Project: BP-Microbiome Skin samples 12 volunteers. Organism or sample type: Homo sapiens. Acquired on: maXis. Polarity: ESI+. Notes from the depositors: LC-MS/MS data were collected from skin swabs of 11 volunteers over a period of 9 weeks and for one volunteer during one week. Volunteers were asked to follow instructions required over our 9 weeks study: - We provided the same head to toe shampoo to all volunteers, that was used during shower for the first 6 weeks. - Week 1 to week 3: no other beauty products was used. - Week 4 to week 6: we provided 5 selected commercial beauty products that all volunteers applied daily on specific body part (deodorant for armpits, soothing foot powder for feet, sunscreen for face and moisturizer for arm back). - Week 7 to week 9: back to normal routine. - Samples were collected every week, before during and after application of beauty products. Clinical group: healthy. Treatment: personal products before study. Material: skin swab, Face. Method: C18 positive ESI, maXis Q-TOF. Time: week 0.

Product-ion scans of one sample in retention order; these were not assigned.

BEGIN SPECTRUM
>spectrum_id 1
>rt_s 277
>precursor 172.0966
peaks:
86.061/395;
112.952/312;
114.090/465;
128.012/319;
148.975/999;
149.939/416;
153.950/402;
162.091/458;
163.072/326;
172.099/749
END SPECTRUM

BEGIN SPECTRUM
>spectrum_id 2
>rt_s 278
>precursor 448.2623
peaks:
97.101/425;
125.091/488;
127.158/456;
139.129/378;
141.091/511;
175.864/283;
181.085/904;
189.122/401;
191.107/370;
192.988/559;
205.120/370;
211.157/338;
214.096/338;
218.094/393;
227.133/315;
241.142/370;
245.132/283;
246.138/378;
249.144/346;
259.166/566;
260.161/464;
293.172/354;
295.905/315;
312.195/315;
324.147/338;
354.972/393;
361.950/385;
364.139/456;
365.126/283;
383.248/417;
411.226/433;
415.240/370;
422.241/417;
430.252/999;
431.234/330;
446.253/330
END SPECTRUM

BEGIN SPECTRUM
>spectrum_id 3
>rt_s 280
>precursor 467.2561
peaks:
97.103/414;
99.082/309;
109.063/440;
167.105/394;
207.140/361;
239.122/368;
249.109/500;
250.121/309;
251.119/322;
252.203/322;
261.108/289;
263.122/289;
265.138/348;
267.139/375;
287.030/375;
305.192/388;
319.216/283;
335.144/414;
337.141/309;
347.191/315;
356.036/348;
387.200/453;
394.226/381;
403.148/388;
404.907/460;
410.873/329;
416.209/355;
417.260/355;
419.199/388;
421.236/296;
422.253/302;
424.134/283;
429.300/348;
465.239/999;
465.276/579;
467.262/381
END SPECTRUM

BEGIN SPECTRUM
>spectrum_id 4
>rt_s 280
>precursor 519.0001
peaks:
99.042/999;
140.068/415;
150.068/322;
150.965/406;
159.121/449;
193.118/423;
198.159/466;
214.166/390;
217.149/440;
224.147/406;
238.873/669;
245.119/406;
303.271/483;
321.939/440;
326.219/339;
330.954/398;
374.191/373;
408.740/601;
428.020/398;
434.995/381;
463.140/364;
465.247/398;
467.221/398;
467.312/423;
481.317/364;
485.281/390;
495.985/364;
498.489/534;
499.312/364;
500.226/423;
502.777/390;
504.320/390;
507.493/559;
516.961/330;
517.301/440;
518.992/356
END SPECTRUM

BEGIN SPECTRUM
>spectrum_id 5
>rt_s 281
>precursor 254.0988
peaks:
87.041/442;
97.099/295;
98.107/322;
128.960/282;
155.084/409;
169.120/315;
172.098/375;
173.099/342;
186.116/342;
187.132/309;
194.078/261;
194.946/168;
211.007/309;
213.006/302;
219.125/248;
222.985/369;
231.099/476;
236.128/302;
237.125/288;
237.223/261;
254.099/999
END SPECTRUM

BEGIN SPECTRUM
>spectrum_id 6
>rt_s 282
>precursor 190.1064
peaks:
121.967/194;
130.088/999;
131.978/76;
140.952/361;
143.127/361;
146.974/409;
147.003/500;
147.102/76;
149.936/236;
150.934/305;
164.091/187;
167.949/486;
190.105/666
END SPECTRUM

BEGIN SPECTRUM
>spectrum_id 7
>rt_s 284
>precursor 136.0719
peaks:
95.090/999;
126.040/802
END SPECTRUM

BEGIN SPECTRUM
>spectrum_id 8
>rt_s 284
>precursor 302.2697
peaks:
113.058/701;
129.071/850;
135.083/984;
135.100/343;
139.112/656;
171.112/567;
172.044/731;
206.966/745;
217.135/552;
233.074/775;
237.100/686;
239.946/641;
250.936/895;
266.258/865;
267.201/775;
281.136/581;
282.144/567;
284.044/999;
286.279/492
END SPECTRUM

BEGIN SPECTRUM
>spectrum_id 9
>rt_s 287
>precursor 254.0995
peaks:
87.043/424;
119.032/348;
129.093/373;
131.034/253;
134.887/266;
140.167/120;
146.096/221;
162.099/322;
165.127/405;
172.096/999;
194.075/322;
194.158/240;
201.013/266;
207.101/424;
210.153/367;
213.007/310;
219.131/322;
228.165/335;
232.204/278;
235.179/480;
236.036/221;
237.214/133;
237.913/557;
254.098/557
END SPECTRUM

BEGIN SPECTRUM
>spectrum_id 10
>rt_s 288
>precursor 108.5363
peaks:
86.008/609;
86.506/413;
96.007/120;
97.513/428;
98.010/466;
98.512/999;
98.649/158;
100.494/173
END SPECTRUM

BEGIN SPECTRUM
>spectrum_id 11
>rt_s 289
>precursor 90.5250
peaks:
79.017/202;
88.029/999;
88.526/645;
88.660/341;
90.525/873
END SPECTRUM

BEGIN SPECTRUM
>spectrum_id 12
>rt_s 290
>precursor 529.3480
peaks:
97.099/182;
105.068/205;
142.073/237;
147.116/242;
161.138/205;
171.106/164;
187.113/192;
207.123/178;
212.085/164;
220.062/182;
225.089/342;
237.143/182;
240.042/237;
243.159/173;
245.144/324;
272.078/260;
283.163/169;
291.150/178;
293.203/205;
295.204/164;
297.161/237;
305.248/233;
325.111/169;
331.146/228;
381.235/164;
437.944/210;
443.247/182;
452.282/201;
453.950/164;
463.277/210;
467.222/182;
469.291/169;
511.267/210;
519.015/201;
527.345/310;
529.348/999
END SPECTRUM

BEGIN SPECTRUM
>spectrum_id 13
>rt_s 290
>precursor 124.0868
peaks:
88.018/62;
90.020/338;
100.032/497;
108.853/111;
124.087/999
END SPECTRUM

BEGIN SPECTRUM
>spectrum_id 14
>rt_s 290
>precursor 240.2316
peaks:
81.070/349;
82.023/301;
109.100/242;
123.116/54;
172.101/317;
173.065/156;
173.900/91;
201.128/301;
218.129/311;
232.895/338;
240.235/999
END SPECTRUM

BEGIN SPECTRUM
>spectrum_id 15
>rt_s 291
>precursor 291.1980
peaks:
107.085/303;
125.104/436;
129.050/285;
129.091/363;
151.075/272;
161.057/297;
206.092/218;
243.026/400;
244.115/115;
246.104/351;
273.186/999;
273.266/351;
274.187/272;
275.212/242;
282.131/375;
291.200/339
END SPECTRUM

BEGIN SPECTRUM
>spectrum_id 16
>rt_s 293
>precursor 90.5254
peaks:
88.021/999
END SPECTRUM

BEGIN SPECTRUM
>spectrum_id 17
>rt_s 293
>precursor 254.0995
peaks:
83.081/247;
95.086/125;
97.064/133;
97.095/209;
137.131/167;
172.097/999;
173.101/156;
179.987/216;
237.186/156;
237.223/133;
254.096/801
END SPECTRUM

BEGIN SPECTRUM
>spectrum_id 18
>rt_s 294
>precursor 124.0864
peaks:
86.973/133;
89.020/525;
91.027/386;
92.025/114;
100.857/145;
101.984/101;
105.949/247;
124.089/999
END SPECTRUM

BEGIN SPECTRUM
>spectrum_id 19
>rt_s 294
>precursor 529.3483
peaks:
79.054/179;
129.055/227;
129.093/210;
141.094/179;
175.932/176;
178.133/158;
181.125/196;
187.167/165;
189.106/186;
197.019/203;
205.157/210;
229.921/155;
241.143/227;
243.941/245;
251.182/272;
283.150/172;
295.225/158;
330.105/196;
355.838/169;
369.970/179;
375.235/165;
417.228/193;
460.312/193;
467.269/162;
468.168/176;
480.188/203;
489.485/255;
492.869/179;
494.180/269;
494.901/207;
498.494/303;
518.975/203;
526.410/238;
527.072/217;
527.286/155;
529.348/999
END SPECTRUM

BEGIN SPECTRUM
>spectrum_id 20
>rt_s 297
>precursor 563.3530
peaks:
137.094/433;
140.066/391;
177.113/307;
179.071/398;
189.111/475;
212.195/307;
217.146/433;
238.087/307;
243.119/405;
247.215/405;
253.155/391;
254.907/314;
263.119/433;
264.980/314;
265.151/314;
268.115/300;
271.259/363;
295.190/573;
317.142/300;
327.258/377;
347.209/426;
352.191/377;
367.950/293;
371.238/314;
387.239/328;
415.220/321;
417.288/349;
428.032/321;
456.800/328;
457.314/307;
505.316/300;
510.302/314;
514.352/356;
520.842/300;
561.274/538;
563.360/999
END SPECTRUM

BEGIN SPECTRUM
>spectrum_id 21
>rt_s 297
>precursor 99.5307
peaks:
88.018/999;
92.054/336
END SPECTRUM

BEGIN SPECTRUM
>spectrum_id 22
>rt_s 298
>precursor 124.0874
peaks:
78.904/371;
100.032/717;
124.085/999
END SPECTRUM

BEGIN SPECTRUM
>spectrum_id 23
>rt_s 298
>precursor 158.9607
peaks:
96.970/728;
97.966/863;
103.075/847;
113.966/542;
135.944/999
END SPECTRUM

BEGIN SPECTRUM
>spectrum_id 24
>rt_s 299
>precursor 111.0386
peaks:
79.017/373;
87.002/392;
88.025/474;
96.009/329;
97.029/506;
99.015/999;
99.122/152
END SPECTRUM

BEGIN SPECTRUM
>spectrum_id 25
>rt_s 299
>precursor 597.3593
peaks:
102.068/785;
125.024/585;
149.093/628;
151.112/699;
163.115/571;
183.134/713;
209.157/770;
245.135/914;
249.135/756;
251.131/799;
252.065/756;
285.275/785;
289.173/713;
290.056/756;
294.139/699;
301.066/599;
301.180/656;
308.958/642;
321.180/542;
345.246/528;
380.854/614;
400.933/699;
405.127/585;
411.163/656;
441.165/699;
452.257/557;
463.298/799;
487.034/914;
509.400/756;
534.141/813;
547.316/571;
561.187/628;
571.490/885;
585.264/914;
594.306/999;
595.304/713
END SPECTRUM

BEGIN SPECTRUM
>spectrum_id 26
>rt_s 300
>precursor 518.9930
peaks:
95.011/343;
109.025/401;
123.113/314;
161.131/306;
177.089/350;
181.090/438;
181.120/343;
219.064/408;
231.124/314;
233.153/328;
247.925/387;
250.162/299;
275.156/350;
301.242/357;
305.168/430;
327.193/328;
340.226/306;
359.258/430;
399.068/299;
404.487/459;
448.233/372;
455.039/467;
457.234/343;
466.260/299;
474.200/299;
480.258/343;
485.316/387;
498.489/547;
502.319/379;
502.358/423;
504.330/438;
507.504/350;
508.494/408;
511.206/474;
517.269/532;
517.303/999
END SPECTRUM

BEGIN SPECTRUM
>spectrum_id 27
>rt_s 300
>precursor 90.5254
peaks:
79.014/487;
88.022/999
END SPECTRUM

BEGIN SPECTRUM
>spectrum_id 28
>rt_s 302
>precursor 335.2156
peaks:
119.084/450;
173.130/466;
180.051/341;
189.131/491;
191.176/391;
194.200/558;
199.081/275;
209.002/658;
220.986/333;
226.113/341;
239.205/475;
241.940/416;
243.076/425;
252.134/483;
257.213/233;
276.126/491;
291.194/375;
297.192/549;
304.182/416;
307.095/466;
307.164/466;
307.199/308;
308.162/158;
320.198/333;
325.674/375;
331.211/400;
333.212/333;
335.216/999
END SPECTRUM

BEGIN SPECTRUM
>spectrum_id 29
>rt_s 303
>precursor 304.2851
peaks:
109.098/633;
115.064/621;
144.966/389;
161.077/666;
167.087/544;
201.094/488;
213.166/621;
213.259/166;
216.927/444;
217.076/311;
224.928/500;
283.254/178;
285.278/455;
291.133/999
END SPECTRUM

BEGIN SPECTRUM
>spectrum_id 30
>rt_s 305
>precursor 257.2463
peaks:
97.068/198;
101.057/90;
118.095/350;
125.100/265;
135.113/327;
140.116/288;
145.124/418;
163.148/395;
182.162/316;
187.167/265;
215.918/169;
221.196/181;
228.126/248;
239.146/198;
240.156/192;
246.809/90;
247.938/260;
248.849/113;
257.244/999
END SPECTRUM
